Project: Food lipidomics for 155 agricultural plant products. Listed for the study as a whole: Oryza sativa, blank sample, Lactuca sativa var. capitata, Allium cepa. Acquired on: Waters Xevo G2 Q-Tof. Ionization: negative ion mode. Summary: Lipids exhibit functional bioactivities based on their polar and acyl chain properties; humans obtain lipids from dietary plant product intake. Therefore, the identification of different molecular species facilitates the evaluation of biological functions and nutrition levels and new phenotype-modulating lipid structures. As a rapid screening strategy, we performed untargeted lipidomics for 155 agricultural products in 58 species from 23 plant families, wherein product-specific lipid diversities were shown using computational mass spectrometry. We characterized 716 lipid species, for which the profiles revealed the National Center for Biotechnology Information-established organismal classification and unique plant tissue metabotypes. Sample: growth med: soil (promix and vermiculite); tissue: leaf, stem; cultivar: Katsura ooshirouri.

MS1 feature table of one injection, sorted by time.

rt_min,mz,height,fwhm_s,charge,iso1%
7.44,1449.9904,2.1e2,3,-,-
7.44,144.9246,2.0e2,2,-,-
7.45,299.1959,4.1e2,2,-,-
7.45,800.5323,3.6e2,2,-,-
7.45,219.8440,3.5e2,3,-,-
7.45,133.0410,2.6e2,2,-,-
7.45,320.7189,2.0e2,4,-,-
7.45,937.5443,3.4e2,2,1,83
7.45,754.4253,2.5e2,4,-,-
7.45,145.0578,2.1e2,2,-,-
7.46,127.0497,2.7e2,1,-,-
7.46,187.9419,2.6e2,2,-,-
7.46,146.9671,2.9e2,7,-,-
7.46,756.4536,2.8e2,3,-,-
7.46,106.0447,2.0e2,5,-,-
7.46,144.8790,3.8e2,6,-,-
7.46,324.7092,3.2e2,2,-,-
7.46,255.8213,3.1e2,5,-,-
7.47,670.4651,4.1e2,4,-,-
7.47,219.8476,4.8e2,2,-,-
7.47,226.9013,2.0e2,3,-,-
7.48,221.8445,3.1e2,5,-,-
7.48,119.0245,2.6e2,1,-,-
7.48,670.4519,7.1e2,7,-,-
7.48,672.4644,3.9e2,3,-,-
7.48,732.4495,2.0e2,2,-,-
7.48,561.5345,1.9e2,2,-,-
7.49,199.8069,5.8e2,6,-,-
7.49,144.8842,3.3e2,2,-,-
7.49,138.0211,3.3e2,2,-,-
7.49,694.4596,3.1e2,4,-,-
7.49,221.8383,2.7e2,1,-,-
7.49,695.4620,5.3e2,5,-,-
7.49,123.0583,2.8e2,2,-,-
7.50,123.0548,2.9e2,5,-,-
7.51,257.8201,3.3e2,3,-,-
7.51,672.4751,2.7e2,3,-,-
7.51,142.8819,3.3e2,4,-,-
7.51,939.5451,1.9e2,2,-,-
7.52,1450.9852,2.2e2,3,-,-
7.52,106.0400,2.1e2,2,-,-
7.52,754.4240,2.0e2,3,-,-
7.53,691.4413,5.7e2,5,-,-
7.53,697.4812,3.5e2,3,-,-
7.53,755.4400,1.9e2,3,-,-
7.54,124.0519,2.8e2,3,-,-
7.54,182.8393,2.1e2,2,-,-
7.54,144.8810,5.9e2,3,-,-
7.54,561.5403,2.7e2,3,-,-
7.54,927.5021,2.0e2,2,-,-
7.54,694.4491,2.4e2,2,-,-
7.55,943.7740,4.1e2,4,-,-
7.55,692.4468,3.1e2,4,-,-
7.55,134.0334,2.2e2,3,-,-
7.55,672.4840,2.8e2,3,-,-
7.56,221.8404,2.3e2,2,-,-
7.56,976.8194,2.2e2,2,-,-
7.56,162.8371,1.9e2,3,-,-
7.57,320.7149,2.5e2,3,-,-
7.57,101.9352,3.4e2,2,-,-
7.57,696.4759,2.4e2,5,-,-
7.58,697.4928,5.2e2,2,-,-
7.58,1444.9564,3.3e2,2,-,-
7.58,952.5402,2.4e2,3,-,-
7.59,695.4655,4.8e2,4,-,-
7.59,159.9781,2.8e2,2,-,-
7.59,694.4620,2.8e2,3,-,-
7.59,127.0493,2.9e2,4,-,-
7.59,136.0511,3.2e2,2,-,-
7.59,148.0513,2.8e2,4,-,-
7.59,673.4827,2.1e2,4,-,-
7.60,937.5446,6.3e2,2,-,-
7.60,769.4126,4.8e2,3,-,-
7.60,754.4316,3.8e2,2,-,-
7.60,125.0364,2.2e2,1,-,-
7.60,159.9741,2.1e2,3,-,-
7.61,195.8102,6.6e2,5,-,-
7.61,324.7135,2.1e2,3,-,-
7.62,938.5448,4.7e2,4,-,-
7.62,299.1983,6.4e2,2,-,-
7.62,696.4830,2.0e2,3,-,-
7.62,697.4817,3.4e2,1,-,-
7.63,130.0417,2.7e2,1,-,-
7.63,320.7162,2.8e2,7,-,-
7.63,162.8928,2.6e2,1,-,-
7.64,221.8436,4.3e2,3,-,-
7.65,691.4391,6.0e2,5,-,-
7.66,231.9323,2.0e2,4,-,-
7.66,694.4614,5.2e2,3,-,-
7.66,137.0059,2.6e2,3,-,-
7.66,142.8870,2.1e2,3,-,-
7.67,1524.1525,2.7e2,4,-,-
7.67,322.7179,2.5e2,6,-,-
7.67,159.9778,2.3e2,3,-,-
7.67,754.4409,2.2e2,2,-,-
7.67,696.4705,2.8e2,3,-,-
7.67,127.0509,2.6e2,3,-,-
7.68,144.8805,5.5e2,3,-,-
7.68,672.4788,5.0e2,2,1,34
7.68,319.2264,2.2e2,2,-,-
